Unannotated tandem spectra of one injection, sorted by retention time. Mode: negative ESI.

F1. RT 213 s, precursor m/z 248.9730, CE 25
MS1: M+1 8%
strong (>30%): 248.973
medium (5-30%): 112.985
weak (<5%): 154.973 180.911

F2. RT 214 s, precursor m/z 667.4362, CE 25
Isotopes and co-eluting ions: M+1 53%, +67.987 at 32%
strong (>30%): 115.920 158.975 255.233
medium (5-30%): 144.904 172.140 174.955 346.780 424.857 513.902 580.740

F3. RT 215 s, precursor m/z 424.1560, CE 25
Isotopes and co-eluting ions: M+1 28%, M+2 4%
strong (>30%): 99.925 115.920 288.935 301.225 380.160
medium (5-30%): 100.925 116.919 144.923 174.955 178.198

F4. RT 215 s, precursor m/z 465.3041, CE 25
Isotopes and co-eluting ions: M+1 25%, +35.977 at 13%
strong (>30%): 465.305
weak (<5%): 75.950 140.011 174.956 184.948 192.928 301.219 451.021

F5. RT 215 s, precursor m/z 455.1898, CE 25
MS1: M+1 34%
strong (>30%): 99.925 115.920 116.927 423.124 455.191
medium (5-30%): 301.219 318.188 451.158

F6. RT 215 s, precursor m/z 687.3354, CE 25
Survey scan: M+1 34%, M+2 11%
strong (>30%): 115.920 158.975
medium (5-30%): 99.877 100.933 166.957 412.232

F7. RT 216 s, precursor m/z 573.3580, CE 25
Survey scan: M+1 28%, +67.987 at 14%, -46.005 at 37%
strong (>30%): 267.233 277.122 301.210
medium (5-30%): 109.872 172.216 229.960 301.246 315.720 341.413

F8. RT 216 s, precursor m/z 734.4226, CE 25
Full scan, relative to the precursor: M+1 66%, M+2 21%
strong (>30%): 99.924 115.920 116.927 379.157 405.174 429.173
medium (5-30%): 90.921 455.196

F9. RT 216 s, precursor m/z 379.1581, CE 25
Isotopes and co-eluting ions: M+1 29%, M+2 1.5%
strong (>30%): 379.158
medium (5-30%): 99.925 115.920 116.928 174.955
weak (<5%): 242.943 335.169 361.150 367.155 375.127

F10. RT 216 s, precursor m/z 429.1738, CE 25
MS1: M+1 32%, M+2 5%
strong (>30%): 99.925 115.920 116.927 164.071 429.174
medium (5-30%): 147.045 165.074 281.266 411.163 425.142

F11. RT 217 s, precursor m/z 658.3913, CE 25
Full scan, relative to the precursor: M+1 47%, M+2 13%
strong (>30%): 379.157
medium (5-30%): 116.927
weak (<5%): 99.925 115.920 204.232 301.212 441.152 480.301 571.317

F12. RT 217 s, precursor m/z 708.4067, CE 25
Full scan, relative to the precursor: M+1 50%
strong (>30%): 379.158 429.173
medium (5-30%): 99.924 115.919 116.927 301.210 301.242 403.157 405.172 425.142

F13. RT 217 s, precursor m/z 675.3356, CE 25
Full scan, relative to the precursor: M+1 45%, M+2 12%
strong (>30%): 115.920 158.974
medium (5-30%): 100.932 110.938 301.223 494.417
weak (<5%): 92.991

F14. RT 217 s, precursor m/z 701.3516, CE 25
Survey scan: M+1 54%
strong (>30%): 115.920 158.975
medium (5-30%): 100.933 103.899 143.089 301.234 443.733
weak (<5%): 110.935

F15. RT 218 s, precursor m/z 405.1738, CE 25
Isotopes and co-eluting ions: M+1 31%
strong (>30%): 99.925 116.927 405.174
medium (5-30%): 115.920 294.057 401.144
weak (<5%): 100.932 285.043 301.219 387.163

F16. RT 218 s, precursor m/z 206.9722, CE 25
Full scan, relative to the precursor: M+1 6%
strong (>30%): 162.982 206.973
medium (5-30%): 118.992 121.029
weak (<5%): 139.005 161.045 163.004 163.040 163.076 168.047

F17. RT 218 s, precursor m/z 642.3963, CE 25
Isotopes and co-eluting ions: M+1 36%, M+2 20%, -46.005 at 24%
strong (>30%): 362.155 642.399
medium (5-30%): 99.925 130.988 301.206 382.838 394.818

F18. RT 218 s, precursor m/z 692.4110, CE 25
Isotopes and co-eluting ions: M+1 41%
strong (>30%): 301.205 692.416
medium (5-30%): 84.901 129.032 140.016 301.240 328.996 437.510 466.480 689.239

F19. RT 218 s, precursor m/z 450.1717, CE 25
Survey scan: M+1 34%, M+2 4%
strong (>30%): 99.925 115.920 144.923 405.174
medium (5-30%): 82.953 168.034 227.924 301.234 415.506

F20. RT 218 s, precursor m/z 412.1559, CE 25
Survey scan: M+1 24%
strong (>30%): 99.925 115.920 367.159
medium (5-30%): 116.927 253.200 277.154 347.084 359.885 369.673 387.403

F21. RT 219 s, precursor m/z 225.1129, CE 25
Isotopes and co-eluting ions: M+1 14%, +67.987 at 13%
strong (>30%): 181.123 225.113
medium (5-30%): 129.021 163.111

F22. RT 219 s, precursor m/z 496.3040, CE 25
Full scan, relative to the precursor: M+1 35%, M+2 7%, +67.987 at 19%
strong (>30%): 428.317
medium (5-30%): 164.071 227.127 496.310
weak (<5%): 146.953 263.243 301.206 301.238 318.340

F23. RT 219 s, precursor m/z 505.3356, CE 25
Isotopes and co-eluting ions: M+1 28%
strong (>30%): 505.336
medium (5-30%): 279.234 280.237
weak (<5%): 126.860 219.821 220.207 301.206 375.135 459.326 473.134

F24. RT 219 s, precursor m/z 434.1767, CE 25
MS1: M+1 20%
strong (>30%): 98.082 99.924 110.931 131.911 144.851 353.695 404.167 419.217

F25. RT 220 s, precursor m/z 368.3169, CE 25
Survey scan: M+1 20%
strong (>30%): 130.086 368.317
weak (<5%): 99.925 164.927 301.227 324.327

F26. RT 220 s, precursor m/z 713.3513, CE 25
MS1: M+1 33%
strong (>30%): 115.920 158.974
medium (5-30%): 374.687 379.365

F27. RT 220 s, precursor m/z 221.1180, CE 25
strong (>30%): 152.047 177.034 177.091 221.118
medium (5-30%): 177.052

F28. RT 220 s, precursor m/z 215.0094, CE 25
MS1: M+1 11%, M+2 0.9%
strong (>30%): 215.009
weak (<5%): 214.960 215.048 215.057 215.128

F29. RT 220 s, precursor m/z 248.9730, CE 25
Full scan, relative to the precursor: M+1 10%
strong (>30%): 248.973
medium (5-30%): 112.985
weak (<5%): 154.972 180.912

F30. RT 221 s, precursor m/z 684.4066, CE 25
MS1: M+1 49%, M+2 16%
strong (>30%): 379.158 405.173
medium (5-30%): 99.925 115.920 116.928 301.214 327.754 480.308

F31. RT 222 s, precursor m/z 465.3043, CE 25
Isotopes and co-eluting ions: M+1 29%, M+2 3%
strong (>30%): 465.304
weak (<5%): 96.959

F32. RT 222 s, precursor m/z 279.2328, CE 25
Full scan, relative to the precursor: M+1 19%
strong (>30%): 279.233
weak (<5%): 227.787

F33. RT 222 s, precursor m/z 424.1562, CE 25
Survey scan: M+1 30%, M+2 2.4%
strong (>30%): 99.925 115.920 144.922 379.158
medium (5-30%): 100.933 116.927 118.899 229.012 301.223 424.151

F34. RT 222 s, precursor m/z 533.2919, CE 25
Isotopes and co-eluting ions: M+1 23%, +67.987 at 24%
strong (>30%): 465.304
medium (5-30%): 533.292
weak (<5%): 96.959

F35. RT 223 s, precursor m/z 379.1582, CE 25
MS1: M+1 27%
strong (>30%): 379.158
medium (5-30%): 99.925 115.920 116.927 174.955
weak (<5%): 100.932 335.169 361.147 367.158 375.128

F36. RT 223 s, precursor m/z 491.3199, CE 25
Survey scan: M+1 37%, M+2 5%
strong (>30%): 491.320
weak (<5%): 112.147 118.990 121.070 198.880 224.909 226.844 290.286 301.239 463.196

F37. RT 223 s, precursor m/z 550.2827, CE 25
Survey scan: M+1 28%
strong (>30%): 465.304 550.283
medium (5-30%): 301.206 466.307
weak (<5%): 110.935 205.085 301.242 439.392 465.228

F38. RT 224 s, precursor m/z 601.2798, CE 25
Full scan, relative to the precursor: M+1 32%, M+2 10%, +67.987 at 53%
strong (>30%): 465.304 533.292
medium (5-30%): 507.294
weak (<5%): 80.033 178.872 181.034 227.155 227.177 301.221 518.508

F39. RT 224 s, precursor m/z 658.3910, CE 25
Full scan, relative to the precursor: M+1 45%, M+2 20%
strong (>30%): 379.159
medium (5-30%): 115.920 300.301 336.847 421.223

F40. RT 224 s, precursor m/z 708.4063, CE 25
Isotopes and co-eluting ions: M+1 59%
strong (>30%): 99.925 115.919 227.870 301.230 360.739 379.160 403.165 405.172 465.297 657.674

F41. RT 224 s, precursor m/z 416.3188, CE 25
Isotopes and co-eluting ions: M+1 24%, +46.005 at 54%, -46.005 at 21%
strong (>30%): 331.688 352.304 375.912 401.875

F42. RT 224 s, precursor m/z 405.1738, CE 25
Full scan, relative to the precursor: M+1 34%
strong (>30%): 99.925 116.928 405.174
medium (5-30%): 115.920 401.143
weak (<5%): 100.925 100.932 294.057 361.184 387.164

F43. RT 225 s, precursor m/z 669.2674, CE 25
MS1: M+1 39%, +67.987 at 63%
strong (>30%): 465.304 533.291
weak (<5%): 89.125 125.100 158.974 174.079 301.213 335.784 464.308 465.229

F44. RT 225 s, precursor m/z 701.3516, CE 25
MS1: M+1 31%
strong (>30%): 115.920 158.975
medium (5-30%): 100.933 197.228 248.898 301.213

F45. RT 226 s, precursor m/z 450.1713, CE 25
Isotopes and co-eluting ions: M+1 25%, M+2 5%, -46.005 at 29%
strong (>30%): 99.925 115.920 405.173
medium (5-30%): 144.923 213.009 223.756 292.901 301.216

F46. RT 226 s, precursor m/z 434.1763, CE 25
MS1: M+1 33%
strong (>30%): 110.034 116.927 271.920 301.211 372.173 390.188 404.165 434.171

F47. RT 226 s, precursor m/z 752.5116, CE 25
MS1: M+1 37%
strong (>30%): 752.515
medium (5-30%): 301.215 465.307
weak (<5%): 424.391

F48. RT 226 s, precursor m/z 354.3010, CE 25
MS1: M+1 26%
strong (>30%): 88.039 354.301
medium (5-30%): 99.924 116.070 301.217
weak (<5%): 284.843

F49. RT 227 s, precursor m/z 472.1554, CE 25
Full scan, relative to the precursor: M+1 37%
strong (>30%): 99.925 115.920 117.038 118.047 178.994 250.261 441.880

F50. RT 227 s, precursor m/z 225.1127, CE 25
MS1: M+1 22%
strong (>30%): 225.112
medium (5-30%): 153.092 181.086 181.123 203.175

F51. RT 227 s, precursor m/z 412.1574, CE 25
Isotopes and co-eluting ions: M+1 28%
strong (>30%): 76.911 168.039 229.127 229.149 301.219 372.761

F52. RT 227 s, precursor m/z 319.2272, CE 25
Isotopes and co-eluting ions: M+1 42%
strong (>30%): 110.931 256.263 319.230

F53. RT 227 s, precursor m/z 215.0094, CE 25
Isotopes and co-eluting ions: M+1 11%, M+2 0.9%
strong (>30%): 215.009
weak (<5%): 214.960 215.048 215.057 215.127

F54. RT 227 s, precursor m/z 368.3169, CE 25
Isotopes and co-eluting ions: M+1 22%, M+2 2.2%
strong (>30%): 130.086 368.317
weak (<5%): 92.077 99.925 324.328

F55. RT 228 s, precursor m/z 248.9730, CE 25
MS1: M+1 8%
strong (>30%): 248.973
weak (<5%): 112.985 154.973

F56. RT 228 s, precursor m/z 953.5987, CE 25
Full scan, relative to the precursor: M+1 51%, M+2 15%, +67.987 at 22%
strong (>30%): 465.304 953.598
weak (<5%): 96.959 105.955 289.928 301.232 491.759

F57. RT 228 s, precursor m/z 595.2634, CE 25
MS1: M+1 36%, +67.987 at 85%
strong (>30%): 465.305 595.263
weak (<5%): 96.959 180.912 475.559

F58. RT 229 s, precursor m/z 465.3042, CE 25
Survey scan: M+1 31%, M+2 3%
strong (>30%): 465.304
medium (5-30%): 96.959

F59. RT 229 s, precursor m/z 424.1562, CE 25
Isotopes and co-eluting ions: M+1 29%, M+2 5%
strong (>30%): 99.925 115.920 144.922 379.158
medium (5-30%): 116.927 118.899 191.001 199.932 229.005 301.215

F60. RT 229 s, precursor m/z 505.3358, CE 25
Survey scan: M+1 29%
strong (>30%): 505.336
medium (5-30%): 301.222
weak (<5%): 155.149 188.177 379.888 459.329

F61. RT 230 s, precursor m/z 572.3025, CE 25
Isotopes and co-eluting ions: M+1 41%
strong (>30%): 301.221 465.304 505.296 549.286
medium (5-30%): 155.160 408.485 411.899

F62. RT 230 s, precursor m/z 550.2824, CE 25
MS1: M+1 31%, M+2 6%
strong (>30%): 465.304 550.282
weak (<5%): 96.959 301.219 465.226 465.383 466.309

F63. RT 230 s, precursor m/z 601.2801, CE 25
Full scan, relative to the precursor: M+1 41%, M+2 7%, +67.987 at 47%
strong (>30%): 465.304
medium (5-30%): 507.289 533.292
weak (<5%): 227.972 465.247

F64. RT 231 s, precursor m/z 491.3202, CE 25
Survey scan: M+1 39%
strong (>30%): 491.320
medium (5-30%): 301.213
weak (<5%): 79.979 82.026 96.959 210.949

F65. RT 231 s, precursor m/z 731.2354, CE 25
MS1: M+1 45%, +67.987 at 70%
strong (>30%): 595.263
medium (5-30%): 174.955 226.762 226.786 301.212 406.441 465.302 663.248
weak (<5%): 301.244 678.063

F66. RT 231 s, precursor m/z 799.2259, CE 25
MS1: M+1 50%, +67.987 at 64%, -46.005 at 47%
strong (>30%): 174.955 595.264
medium (5-30%): 110.931 228.019 242.942 280.078 301.210 307.047 465.306 663.252

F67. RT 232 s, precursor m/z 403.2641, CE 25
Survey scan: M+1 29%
strong (>30%): 403.264
medium (5-30%): 99.925 115.920 116.928
weak (<5%): 141.931 253.013 282.191 349.998 385.147 399.127

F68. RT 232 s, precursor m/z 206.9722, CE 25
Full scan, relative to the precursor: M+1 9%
strong (>30%): 162.982 206.973
medium (5-30%): 118.992
weak (<5%): 110.926 121.028 144.894 161.045 163.004 163.076 163.112

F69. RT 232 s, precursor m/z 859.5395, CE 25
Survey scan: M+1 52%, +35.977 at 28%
strong (>30%): 859.536
medium (5-30%): 205.160 221.118 227.170 277.181 301.221 551.336 599.353 607.399 641.368

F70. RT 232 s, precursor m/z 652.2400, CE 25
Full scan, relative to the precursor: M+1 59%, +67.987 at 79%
strong (>30%): 465.305
medium (5-30%): 96.958 148.171 352.090 458.006 458.839 530.346

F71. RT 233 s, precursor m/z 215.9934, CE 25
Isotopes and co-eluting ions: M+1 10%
strong (>30%): 215.993
weak (<5%): 144.008 157.864

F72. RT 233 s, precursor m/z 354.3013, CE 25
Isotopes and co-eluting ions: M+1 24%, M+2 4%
strong (>30%): 88.039 354.301
weak (<5%): 99.925 121.061 138.902 301.206 301.242

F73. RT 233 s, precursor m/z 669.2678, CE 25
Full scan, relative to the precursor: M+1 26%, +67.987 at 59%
strong (>30%): 465.304 533.291
weak (<5%): 178.811 414.769 465.228

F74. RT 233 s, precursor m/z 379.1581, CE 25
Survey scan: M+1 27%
strong (>30%): 379.158
medium (5-30%): 99.925 115.920 116.928 174.955
weak (<5%): 242.942 301.226 335.168 367.159 375.125

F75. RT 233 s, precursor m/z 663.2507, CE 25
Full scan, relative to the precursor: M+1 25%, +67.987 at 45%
strong (>30%): 595.263
medium (5-30%): 174.956 227.772 465.304
weak (<5%): 149.191 286.827 301.228 411.370 564.399

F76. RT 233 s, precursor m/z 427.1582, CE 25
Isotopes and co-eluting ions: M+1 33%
strong (>30%): 99.925 115.920 116.927 427.158
medium (5-30%): 81.008 110.057 135.072 301.212 348.755

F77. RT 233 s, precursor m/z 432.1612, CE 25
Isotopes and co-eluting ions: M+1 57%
strong (>30%): 81.953 99.924 101.999 122.032 231.064 301.229 305.885

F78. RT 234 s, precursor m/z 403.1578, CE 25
strong (>30%): 99.925 115.920 116.928
medium (5-30%): 133.108 228.111 253.016 301.224 327.705 385.148

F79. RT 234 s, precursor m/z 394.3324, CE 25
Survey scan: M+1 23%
strong (>30%): 130.086 394.333
weak (<5%): 99.925 301.221 350.342

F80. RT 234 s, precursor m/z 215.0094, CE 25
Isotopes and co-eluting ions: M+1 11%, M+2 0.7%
strong (>30%): 215.009
weak (<5%): 214.970 215.048 215.058 215.128

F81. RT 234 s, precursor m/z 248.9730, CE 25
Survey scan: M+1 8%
strong (>30%): 248.973
weak (<5%): 112.985 154.973

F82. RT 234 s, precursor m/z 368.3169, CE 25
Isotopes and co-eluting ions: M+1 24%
strong (>30%): 130.086 368.317
medium (5-30%): 99.925
weak (<5%): 187.940 231.931 301.217 324.326

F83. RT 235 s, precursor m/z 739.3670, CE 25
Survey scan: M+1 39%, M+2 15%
strong (>30%): 115.920 158.974
medium (5-30%): 100.932 301.234 535.296
weak (<5%): 144.897 369.932 410.992 467.308 470.315

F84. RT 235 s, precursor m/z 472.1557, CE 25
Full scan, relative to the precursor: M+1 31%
strong (>30%): 99.925 115.920 228.158
medium (5-30%): 258.806 419.247

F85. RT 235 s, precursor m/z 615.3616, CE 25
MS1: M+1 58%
strong (>30%): 110.937 144.895 277.122 368.435 374.284 426.886 445.741 485.486

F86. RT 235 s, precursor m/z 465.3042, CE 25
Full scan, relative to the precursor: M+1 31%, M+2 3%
strong (>30%): 465.304
medium (5-30%): 96.959

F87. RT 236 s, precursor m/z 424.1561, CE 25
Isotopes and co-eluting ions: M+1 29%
strong (>30%): 99.925 115.920 144.923 226.900 379.159
medium (5-30%): 116.928 118.898 301.208 301.240 424.150

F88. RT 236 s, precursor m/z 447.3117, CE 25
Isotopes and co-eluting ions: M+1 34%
strong (>30%): 447.312
medium (5-30%): 81.004 174.954 191.070 242.944 255.233
weak (<5%): 209.082 245.043 296.296 352.761

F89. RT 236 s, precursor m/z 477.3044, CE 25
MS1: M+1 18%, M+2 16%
strong (>30%): 477.306
medium (5-30%): 227.759
weak (<5%): 88.097 144.916 301.227

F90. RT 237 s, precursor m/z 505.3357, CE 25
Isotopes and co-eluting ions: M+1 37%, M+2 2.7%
strong (>30%): 505.335
weak (<5%): 226.742 226.768 279.232 280.237 301.219

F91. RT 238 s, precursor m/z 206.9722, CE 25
strong (>30%): 162.982 206.972
medium (5-30%): 118.992 121.028
weak (<5%): 135.080 163.003 163.075 163.112 164.894 168.038

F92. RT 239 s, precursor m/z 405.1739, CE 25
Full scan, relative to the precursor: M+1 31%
strong (>30%): 99.925 115.920 116.927 405.174
medium (5-30%): 387.162 401.144
weak (<5%): 100.925 100.932 233.998 252.008

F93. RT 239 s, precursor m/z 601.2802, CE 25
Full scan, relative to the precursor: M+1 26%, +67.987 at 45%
strong (>30%): 465.304
medium (5-30%): 226.855 301.236 507.294 533.291
weak (<5%): 101.890 301.204 322.867 386.306 408.325

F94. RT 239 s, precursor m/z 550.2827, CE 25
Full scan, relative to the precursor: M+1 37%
strong (>30%): 465.304 550.282
medium (5-30%): 301.231
weak (<5%): 96.959

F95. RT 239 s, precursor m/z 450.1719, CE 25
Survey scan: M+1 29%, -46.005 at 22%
strong (>30%): 99.925 115.920 118.898 405.175
medium (5-30%): 116.927 144.923 229.257 301.227 335.839 414.190

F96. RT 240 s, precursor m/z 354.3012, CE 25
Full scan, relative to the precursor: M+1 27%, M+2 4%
strong (>30%): 88.039 354.302
medium (5-30%): 99.925
weak (<5%): 110.936 145.843 150.823 180.997 203.221 301.199 301.234

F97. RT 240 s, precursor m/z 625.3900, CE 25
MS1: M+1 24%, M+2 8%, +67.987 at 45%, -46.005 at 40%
strong (>30%): 178.798 180.157 183.807 215.955 220.754 227.781 277.123 301.215 541.344 547.030

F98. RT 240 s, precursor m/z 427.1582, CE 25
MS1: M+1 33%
strong (>30%): 99.925 115.919 116.927 427.158
medium (5-30%): 108.015 110.937 281.819 295.938 301.209 301.245

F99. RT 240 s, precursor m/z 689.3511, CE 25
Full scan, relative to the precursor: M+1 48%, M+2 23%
strong (>30%): 115.919 158.974
medium (5-30%): 100.932 277.251 301.215 364.115 384.687 431.244 597.719

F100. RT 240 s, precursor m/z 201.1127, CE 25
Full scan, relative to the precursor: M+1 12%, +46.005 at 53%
strong (>30%): 201.113
medium (5-30%): 97.028 99.925 115.920 139.075 139.112 157.086 158.893 183.102
weak (<5%): 112.939

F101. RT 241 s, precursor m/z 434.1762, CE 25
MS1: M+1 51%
strong (>30%): 99.925 100.925 101.923 301.224
medium (5-30%): 168.035 422.250

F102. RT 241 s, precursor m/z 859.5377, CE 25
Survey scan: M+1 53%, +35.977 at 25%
strong (>30%): 859.532
medium (5-30%): 221.119 277.181 346.259 361.901 551.337 799.671

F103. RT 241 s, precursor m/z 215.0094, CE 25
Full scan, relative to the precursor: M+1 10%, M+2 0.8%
strong (>30%): 215.009
weak (<5%): 214.961 214.970 215.048 215.058 215.127

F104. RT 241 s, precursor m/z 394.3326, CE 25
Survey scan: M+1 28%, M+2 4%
strong (>30%): 130.086 394.332
weak (<5%): 99.924 128.106 146.937 189.931 190.928 350.343

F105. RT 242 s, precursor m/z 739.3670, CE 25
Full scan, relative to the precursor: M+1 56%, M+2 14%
strong (>30%): 115.920 158.975
medium (5-30%): 100.933 135.221 183.471 219.391 227.467
weak (<5%): 95.589

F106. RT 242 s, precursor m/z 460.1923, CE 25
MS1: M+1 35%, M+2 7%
strong (>30%): 99.925 115.920 116.927 301.231 398.192 412.172 414.191 430.182 460.195

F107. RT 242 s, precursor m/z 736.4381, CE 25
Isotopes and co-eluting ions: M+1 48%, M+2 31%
strong (>30%): 301.229 405.175 431.191
medium (5-30%): 99.924 115.920 304.684 351.124 465.306 473.784 638.099

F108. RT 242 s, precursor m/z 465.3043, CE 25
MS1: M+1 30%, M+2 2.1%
strong (>30%): 465.304
medium (5-30%): 96.959

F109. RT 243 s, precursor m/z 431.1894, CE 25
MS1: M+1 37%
strong (>30%): 99.925 116.927 431.189
medium (5-30%): 115.920 281.049 294.055 427.157
weak (<5%): 280.040 320.071 413.179

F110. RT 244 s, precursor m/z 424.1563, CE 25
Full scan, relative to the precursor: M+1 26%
strong (>30%): 99.925 115.920 116.927 144.922 379.159
medium (5-30%): 118.899 151.861

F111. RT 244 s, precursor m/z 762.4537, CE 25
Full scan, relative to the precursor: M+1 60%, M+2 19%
strong (>30%): 431.189
medium (5-30%): 99.925 115.919 116.928 427.158 445.166
weak (<5%): 281.047 301.215 327.234 413.177

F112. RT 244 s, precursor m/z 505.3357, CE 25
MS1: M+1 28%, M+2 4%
strong (>30%): 505.336
medium (5-30%): 473.153
weak (<5%): 75.955 151.853 164.926 174.956 230.190 280.236 286.915 339.123

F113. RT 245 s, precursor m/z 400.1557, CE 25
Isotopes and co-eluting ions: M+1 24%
strong (>30%): 99.924 115.920 124.948 144.922 227.221 227.246 301.221 355.157

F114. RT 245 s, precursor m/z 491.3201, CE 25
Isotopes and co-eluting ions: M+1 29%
strong (>30%): 491.320
medium (5-30%): 301.211
weak (<5%): 389.222

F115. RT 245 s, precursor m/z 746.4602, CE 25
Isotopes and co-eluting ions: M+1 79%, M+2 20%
strong (>30%): 414.185 746.466
medium (5-30%): 99.925 154.089 284.856 355.006 429.177 447.184 462.842 646.370

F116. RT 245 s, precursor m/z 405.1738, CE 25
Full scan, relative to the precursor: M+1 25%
strong (>30%): 99.925 115.920 405.174
medium (5-30%): 116.928 255.236 301.238 361.180 387.161

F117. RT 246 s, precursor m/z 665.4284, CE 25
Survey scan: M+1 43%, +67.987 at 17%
strong (>30%): 174.956 255.233 283.264 301.239 461.223 597.272
medium (5-30%): 153.091 181.037 558.341

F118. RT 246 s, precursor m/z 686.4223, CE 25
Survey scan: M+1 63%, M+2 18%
strong (>30%): 355.158 431.189
medium (5-30%): 99.925 115.920 116.927 445.169
weak (<5%): 227.042 301.219 427.158 431.123

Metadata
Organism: Mus musculus
Acquired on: Thermo Q Exactive Plus Orbitrap
Genotype: wild type
Treatment: 24 h fasting then N-acetylcysteine
Time: 3 h NAC
Method: negative mode, reversed phase C18
Material: liver
Sample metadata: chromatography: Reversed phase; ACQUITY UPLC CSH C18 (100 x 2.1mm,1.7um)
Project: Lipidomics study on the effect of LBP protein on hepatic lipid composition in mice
